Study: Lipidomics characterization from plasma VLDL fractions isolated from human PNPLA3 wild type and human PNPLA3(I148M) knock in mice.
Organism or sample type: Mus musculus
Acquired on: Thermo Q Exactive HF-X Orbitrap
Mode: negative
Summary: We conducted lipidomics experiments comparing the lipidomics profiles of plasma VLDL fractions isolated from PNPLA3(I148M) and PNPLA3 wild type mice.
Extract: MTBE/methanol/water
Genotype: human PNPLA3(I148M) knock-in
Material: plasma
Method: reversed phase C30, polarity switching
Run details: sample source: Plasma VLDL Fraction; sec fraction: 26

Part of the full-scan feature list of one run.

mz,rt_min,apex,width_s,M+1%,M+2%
224.956,16.85,1.4e5,14,-,-
306.919,16.85,6.6e4,15,-,-
212.911,16.87,2.0e5,5,-,-
818.630,16.87,8.9e4,13,-,-
362.942,16.87,8.4e4,69,-,-
248.949,16.88,2.5e5,29,-,-
249.964,16.88,1.7e5,15,-,-
248.826,16.88,8.1e4,12,-,-
209.926,16.90,7.2e4,7,-,-
590.898,16.90,7.0e4,22,-,-
304.914,16.90,6.6e4,6,-,-
209.154,16.91,8.4e4,46,-,-
453.136,16.91,8.4e4,13,-,-
329.159,16.91,8.3e4,45,-,-
468.451,16.91,7.2e4,13,-,-
358.087,16.93,8.1e4,44,-,-
582.909,16.94,9.5e4,36,-,-
216.118,16.94,8.2e4,31,-,-
292.090,16.94,7.8e4,12,-,-
427.972,16.96,1.1e5,13,-,-
455.411,16.96,9.5e4,22,-,-
485.162,16.96,8.3e4,6,-,-
858.631,16.96,7.6e4,12,-,-
341.108,16.96,7.2e4,12,-,-
642.807,16.96,7.1e4,15,-,-
556.872,16.96,6.9e4,6,-,-
224.960,16.97,1.4e5,12,-,-
249.214,16.97,1.2e5,15,-,-
414.125,16.97,1.1e5,25,-,-
1061.638,16.97,8.0e4,11,-,-
797.657,16.99,2.3e5,10,57,-
730.578,16.99,2.0e5,8,46,-
536.930,16.99,1.4e5,18,-,-
770.961,16.99,1.1e5,75,-,-
457.167,16.99,1.0e5,13,-,-
427.156,16.99,9.6e4,30,-,-
513.452,16.99,9.6e4,7,-,-
466.945,16.99,9.5e4,33,-,-
793.630,16.99,8.9e4,30,73,-
552.943,16.99,8.5e4,86,-,-
214.671,16.99,7.6e4,5,-,-
993.652,17.00,1.8e5,11,61,-
443.152,17.00,1.7e5,24,-,-
868.646,17.00,1.3e5,9,65,-
278.111,17.00,1.0e5,33,-,-
772.958,17.00,9.9e4,12,-,-
386.130,17.00,8.6e4,36,-,-
214.419,17.00,8.0e4,12,-,-
273.121,17.00,7.9e4,12,-,-
616.870,17.00,7.5e4,28,-,-
294.179,17.00,7.0e4,23,-,-
611.562,17.00,6.6e4,7,-,-
847.648,17.02,1.1e5,8,-,-
230.098,17.02,8.4e4,44,-,-
214.425,17.02,7.0e4,7,-,-
534.932,17.02,6.6e4,30,-,-
656.823,17.03,1.4e5,10,-,-
358.899,17.03,1.2e5,14,-,-
610.843,17.03,9.0e4,52,-,-
540.924,17.03,8.0e4,24,-,-
458.895,17.03,7.3e4,9,-,-
861.643,17.03,7.3e4,13,-,-
453.432,17.05,1.9e5,100,36,-
638.574,17.05,1.1e5,4,-,-
576.882,17.05,7.7e4,6,-,-
288.937,17.05,7.5e4,9,-,-
301.115,17.06,1.0e5,94,-,-
292.090,17.06,8.8e4,23,-,-
583.530,17.06,8.7e4,40,-,-
632.883,17.06,7.7e4,13,-,-
262.990,17.06,7.5e4,11,-,-
239.903,17.06,7.5e4,23,-,-
235.933,17.06,6.6e4,5,-,-
249.002,17.07,2.3e5,7,-,-
403.093,17.07,7.4e4,6,-,-
703.593,17.07,7.2e4,5,-,-
362.942,17.07,6.5e4,7,-,-
690.606,17.09,1.1e5,6,-,-
754.577,17.10,1.5e5,5,-,-
693.654,17.10,9.8e4,9,-,-
642.808,17.10,8.8e4,11,-,-
731.620,17.10,8.7e4,11,-,-
314.109,17.10,7.9e4,23,-,-
761.640,17.10,7.4e4,7,-,-
249.964,17.12,1.6e5,5,-,-
245.989,17.12,7.3e4,11,-,-
313.047,17.12,6.8e4,7,-,-
834.625,17.13,1.2e5,10,70,-
355.087,17.15,1.3e5,33,-,-
860.641,17.15,1.1e5,19,-,-
218.078,17.15,1.0e5,67,-,-
560.877,17.16,2.2e5,4,-,-
498.785,17.16,1.9e5,3,-,-
352.854,17.16,1.4e5,4,-,-
562.875,17.16,1.2e5,6,-,-
806.609,17.16,1.1e5,5,-,-
350.868,17.16,9.9e4,5,-,-
344.091,17.16,7.6e4,28,-,-
719.588,17.16,7.1e4,11,-,-
249.006,17.18,2.8e5,6,-,-
356.901,17.18,2.0e5,9,-,-
844.645,17.18,1.2e5,13,59,-
658.819,17.18,8.0e4,9,-,-
922.663,17.18,7.9e4,5,-,-
238.008,17.18,7.6e4,10,-,-
248.945,17.19,2.4e5,6,-,-
967.637,17.19,1.1e5,11,59,-
249.119,17.19,9.9e4,73,-,-
652.829,17.19,9.4e4,47,-,-
247.983,17.19,9.2e4,11,-,-
482.467,17.19,8.1e4,19,-,-
616.871,17.19,8.0e4,9,-,-
244.107,17.19,6.8e4,8,-,-
771.639,17.21,1.6e5,9,-,-
762.603,17.21,9.7e4,115,-,-
468.451,17.21,7.5e4,18,-,-
203.060,17.21,7.3e4,29,-,-
654.826,17.22,1.4e5,48,-,-
457.167,17.22,7.0e4,14,-,-
568.893,17.24,1.2e5,86,-,-
385.135,17.24,7.1e4,9,-,-
208.073,17.25,8.6e4,59,-,-
372.127,17.26,7.9e4,12,-,-
399.960,17.26,7.1e4,19,-,-
378.919,17.28,2.5e5,64,-,-
772.958,17.28,7.3e4,24,-,-
249.964,17.29,2.2e5,9,-,-
743.598,17.29,7.4e4,4,-,-
920.953,17.29,7.2e4,12,-,-
249.002,17.31,2.6e5,11,-,-
511.474,17.31,1.6e5,41,-,-
224.955,17.31,1.3e5,14,-,-
287.070,17.31,9.4e4,61,-,-
455.411,17.31,7.1e4,5,-,-
225.897,17.31,7.0e4,24,-,-
306.919,17.31,7.0e4,11,-,-
212.911,17.32,1.3e5,11,-,-
238.008,17.32,7.4e4,14,-,-
472.936,17.34,9.8e4,29,-,-
896.646,17.34,9.4e4,5,-,-
241.095,17.34,9.3e4,12,-,-
602.854,17.34,8.7e4,15,-,-
482.958,17.34,8.6e4,59,-,-
249.214,17.34,8.2e4,30,-,-
342.053,17.34,6.5e4,31,-,-
362.876,17.35,1.3e5,14,-,-
248.830,17.35,1.1e5,56,-,-
860.690,17.35,8.8e4,11,-,-
425.400,17.37,8.0e4,72,-,-
399.150,17.37,7.3e4,12,-,-
224.959,17.41,1.4e5,21,-,-
317.966,17.41,1.0e5,48,-,-
304.914,17.41,7.8e4,32,-,-
313.047,17.41,7.0e4,12,-,-
485.420,17.43,6.8e4,14,-,-
859.687,17.44,2.4e5,9,-,-
731.623,17.44,9.3e4,13,-,-
239.903,17.44,9.2e4,41,-,-
758.942,17.44,8.4e4,8,-,-
427.156,17.44,8.1e4,11,-,-
249.116,17.44,7.1e4,16,-,-
344.091,17.44,6.8e4,9,-,-
512.478,17.44,6.6e4,8,-,-
294.179,17.48,8.7e4,13,-,-
652.829,17.48,7.4e4,21,-,-
225.897,17.50,6.8e4,9,-,-
560.876,17.51,1.7e5,11,-,-
262.990,17.51,9.1e4,8,-,-
236.106,17.51,7.0e4,11,-,-
346.998,17.53,8.9e4,20,-,-
264.934,17.53,7.6e4,21,-,-
301.526,17.53,6.7e4,19,-,-
756.945,17.54,9.8e4,100,-,-
782.610,17.54,8.7e4,11,-,-
482.957,17.54,8.6e4,17,-,-
259.936,17.54,8.4e4,30,-,-
331.113,17.54,7.1e4,16,-,-
248.937,17.56,1.4e5,8,-,-
638.813,17.56,7.0e4,8,-,-
500.906,17.56,6.5e4,19,-,-
266.910,17.57,1.1e5,77,-,-
202.918,17.59,1.1e5,61,-,-
551.541,17.59,8.1e4,12,-,-
208.049,17.59,7.2e4,15,-,-
232.932,17.60,1.0e5,31,-,-
840.946,17.60,8.1e4,19,-,-
846.679,17.60,6.6e4,6,-,-
280.090,17.62,1.1e5,19,-,-
719.587,17.62,9.4e4,18,-,-
484.955,17.62,9.1e4,48,-,-
540.858,17.63,8.6e4,49,-,-
567.537,17.63,8.4e4,16,-,-
983.841,17.65,9.7e4,6,-,-
300.082,17.65,9.5e4,101,-,-
457.167,17.65,7.9e4,11,-,-
245.989,17.66,8.5e4,31,-,-
287.070,17.66,8.5e4,28,-,-
481.463,17.68,2.4e5,115,-,-
285.909,17.68,9.8e4,71,-,-
294.954,17.69,1.5e5,110,-,-
224.959,17.69,1.1e5,7,-,-
709.647,17.69,8.0e4,23,-,-
248.730,17.70,1.4e5,10,-,-
640.811,17.70,8.7e4,6,-,-
362.942,17.70,7.9e4,23,-,-
399.960,17.70,6.9e4,8,-,-
249.214,17.72,1.1e5,19,-,-
278.111,17.72,9.8e4,30,-,-
231.048,17.72,6.7e4,33,-,-
219.098,17.73,7.8e4,54,-,-
472.936,17.73,6.9e4,8,-,-
292.090,17.75,9.6e4,11,-,-
273.120,17.75,7.4e4,10,-,-
525.490,17.75,7.4e4,20,-,-
262.124,17.76,6.6e4,16,-,-
793.630,17.79,8.2e4,34,-,-
808.624,17.81,9.9e4,6,-,-
249.118,17.81,9.7e4,114,-,-
731.622,17.81,8.1e4,31,-,-
225.897,17.81,6.7e4,12,-,-
913.664,17.82,7.8e4,11,-,-
719.587,17.85,9.4e4,19,-,-
842.674,17.87,2.1e5,7,47,-
247.794,17.87,9.3e4,89,-,-
306.919,17.87,8.1e4,50,-,-
386.130,17.87,7.7e4,11,-,-
482.467,17.88,9.2e4,77,-,-
642.807,17.88,8.9e4,13,-,-
245.989,17.90,7.1e4,7,-,-
250.160,17.91,1.0e5,90,-,-
1079.860,17.93,9.6e4,7,-,-
285.968,17.93,8.0e4,7,-,-
467.448,17.94,2.2e5,116,34,-
1029.871,17.94,6.7e4,12,-,-
224.954,17.96,1.4e5,42,-,-
736.586,17.96,7.6e4,12,-,-
225.897,17.96,7.6e4,9,-,-
264.934,17.96,7.4e4,23,-,-
390.871,17.96,6.5e4,12,-,-
682.592,17.97,1.1e5,5,-,-
513.452,17.97,6.8e4,11,-,-
218.078,17.98,7.5e4,8,-,-
500.907,17.98,6.9e4,20,-,-
560.876,18.00,1.1e5,9,-,-
208.049,18.00,6.7e4,10,-,-
231.048,18.02,7.1e4,15,-,-
430.928,18.03,6.6e4,5,-,-
248.826,18.05,9.3e4,6,-,-
758.608,18.06,1.5e5,11,56,-
624.859,18.07,1.1e5,51,-,-
634.881,18.07,7.9e4,9,-,-
317.966,18.07,6.9e4,16,-,-
652.829,18.10,8.1e4,21,-,-
551.541,18.10,8.0e4,18,-,-
550.945,18.10,7.3e4,9,-,-
245.989,18.12,8.4e4,19,-,-
698.630,18.13,1.1e5,4,-,-
538.926,18.13,1.1e5,25,-,-
920.952,18.13,8.1e4,10,-,-
285.909,18.13,7.0e4,18,-,-
411.385,18.13,6.6e4,9,-,-
225.897,18.15,9.8e4,14,-,-
560.876,18.15,8.8e4,7,-,-
425.400,18.15,7.9e4,26,-,-
656.576,18.16,1.1e5,4,-,-
248.830,18.16,9.3e4,22,-,-
315.082,18.16,9.0e4,159,-,-
399.960,18.16,8.0e4,14,-,-
375.164,18.16,6.6e4,9,-,-
428.102,18.19,7.1e4,25,-,-
238.932,18.22,6.8e4,10,-,-
455.411,18.24,8.3e4,22,-,-
793.630,18.25,8.8e4,30,-,-
241.095,18.25,8.5e4,16,-,-
371.169,18.25,6.8e4,7,-,-
624.859,18.27,8.1e4,23,-,-
582.882,18.28,8.5e4,17,-,-
343.174,18.28,7.7e4,6,-,-
500.907,18.29,9.2e4,18,-,-
482.958,18.29,8.4e4,34,-,-
317.966,18.31,7.6e4,22,-,-
552.943,18.31,7.5e4,9,-,-
249.002,18.32,2.8e5,12,-,-
927.680,18.32,2.1e5,13,65,-
301.115,18.32,6.7e4,4,-,-
348.870,18.34,1.8e5,9,-,-
385.135,18.34,9.2e4,7,-,-
690.955,18.34,9.0e4,46,-,-
652.829,18.34,8.9e4,11,-,-
285.909,18.34,7.9e4,10,-,-
344.091,18.34,7.8e4,36,-,-
292.090,18.35,8.4e4,43,-,-
356.901,18.35,7.9e4,8,-,-
235.919,18.35,6.9e4,15,-,-
250.964,18.37,8.3e4,6,-,-
259.936,18.37,6.7e4,8,-,-
224.956,18.38,1.4e5,27,-,-
772.959,18.38,1.0e5,40,-,-
218.078,18.38,9.8e4,28,-,-
304.914,18.38,8.0e4,22,-,-
495.479,18.40,2.6e5,106,-,-
840.946,18.41,1.0e5,50,-,-
582.909,18.41,1.0e5,11,-,-
550.945,18.41,7.9e4,6,-,-
513.452,18.41,6.8e4,14,-,-
273.121,18.44,8.5e4,28,-,-
1001.844,18.46,1.1e5,5,-,-
294.179,18.46,8.0e4,9,-,-
496.483,18.46,7.9e4,6,-,-
245.989,18.46,7.1e4,5,-,-
1079.858,18.47,1.7e5,6,75,-
428.102,18.47,7.6e4,11,-,-
991.903,18.48,1.2e5,5,-,-
287.070,18.48,9.8e4,89,-,-
241.095,18.50,9.4e4,9,-,-
358.086,18.50,8.6e4,107,-,-
386.130,18.50,8.4e4,44,-,-
484.955,18.50,7.4e4,19,-,-
524.513,18.50,7.0e4,6,-,-
639.593,18.50,6.9e4,8,-,-
467.948,18.50,6.8e4,9,-,-
236.106,18.50,6.8e4,13,-,-
640.811,18.51,7.8e4,12,-,-
238.008,18.51,7.3e4,10,-,-
348.870,18.53,2.5e5,5,-,-
248.949,18.53,2.2e5,102,-,-
248.730,18.57,1.4e5,68,-,-
457.167,18.57,7.8e4,40,-,-
514.894,18.62,1.0e5,88,-,-
399.960,18.62,8.4e4,23,-,-
344.091,18.62,6.6e4,10,-,-
748.609,18.63,2.0e5,7,41,-
245.989,18.63,8.8e4,7,-,-
712.647,18.63,8.6e4,5,-,-
278.111,18.65,1.1e5,33,-,-
550.945,18.65,7.9e4,14,-,-
510.498,18.66,9.8e4,84,-,-
337.906,18.68,7.4e4,13,-,-
244.107,18.68,7.1e4,9,-,-
467.948,18.69,8.3e4,12,-,-
736.586,18.69,8.3e4,19,-,-
238.932,18.69,7.8e4,32,-,-
231.049,18.71,7.9e4,31,-,-
455.411,18.71,7.1e4,34,-,-
212.911,18.72,2.7e5,5,-,-
652.829,18.72,1.0e5,29,-,-
838.949,18.74,1.4e5,113,-,-
540.509,18.74,9.0e4,13,-,-
292.090,18.74,8.1e4,19,-,-
595.568,18.74,7.4e4,15,-,-
248.933,18.77,9.5e4,11,-,-
285.909,18.77,8.6e4,11,-,-
238.008,18.77,7.7e4,18,-,-
236.106,18.77,6.6e4,19,-,-
427.156,18.78,9.9e4,49,-,-
731.623,18.80,1.1e5,32,-,-
514.894,18.80,8.6e4,11,-,-
743.595,18.80,8.3e4,22,-,-
439.889,18.80,7.5e4,20,-,-
500.906,18.80,7.3e4,12,-,-
425.401,18.81,8.1e4,24,-,-
236.930,18.83,1.5e5,22,-,-
536.864,18.83,7.7e4,6,-,-
208.073,18.83,7.6e4,30,-,-
247.795,18.84,7.3e4,16,-,-
342.054,18.84,6.7e4,9,-,-
232.932,18.86,1.3e5,67,-,-
690.956,18.86,9.9e4,16,-,-
224.956,18.87,1.4e5,11,-,-
264.934,18.87,9.4e4,63,-,-
390.871,18.87,7.2e4,6,-,-
249.214,18.88,1.2e5,20,-,-
656.823,18.88,1.0e5,57,-,-
610.843,18.88,6.8e4,8,-,-
266.910,18.90,9.1e4,7,-,-
200.919,18.91,1.3e5,29,-,-
313.047,18.91,9.0e4,19,-,-
250.964,18.91,8.3e4,31,-,-
344.091,18.93,9.2e4,11,-,-
472.936,18.93,7.1e4,16,-,-
219.098,18.93,6.9e4,19,-,-
317.966,18.94,1.0e5,20,-,-
639.593,18.94,7.5e4,7,-,-
250.160,18.94,6.9e4,20,-,-
509.494,18.96,2.3e5,98,-,-
224.953,18.96,1.3e5,23,-,-
524.513,18.96,8.1e4,19,-,-
314.109,18.96,6.8e4,23,-,-
227.028,18.97,1.0e5,117,-,-
413.091,18.97,8.9e4,9,-,-
259.936,18.97,8.5e4,11,-,-
356.901,18.99,2.5e5,5,-,-
233.931,18.99,2.1e5,11,-,-
229.937,18.99,8.5e4,14,-,-
560.876,19.00,1.9e5,5,-,-
484.955,19.00,1.0e5,18,-,-
230.041,19.00,9.6e4,452,-,-
498.785,19.02,2.4e5,4,-,-
225.897,19.02,8.9e4,16,-,-
496.483,19.02,7.6e4,21,-,-
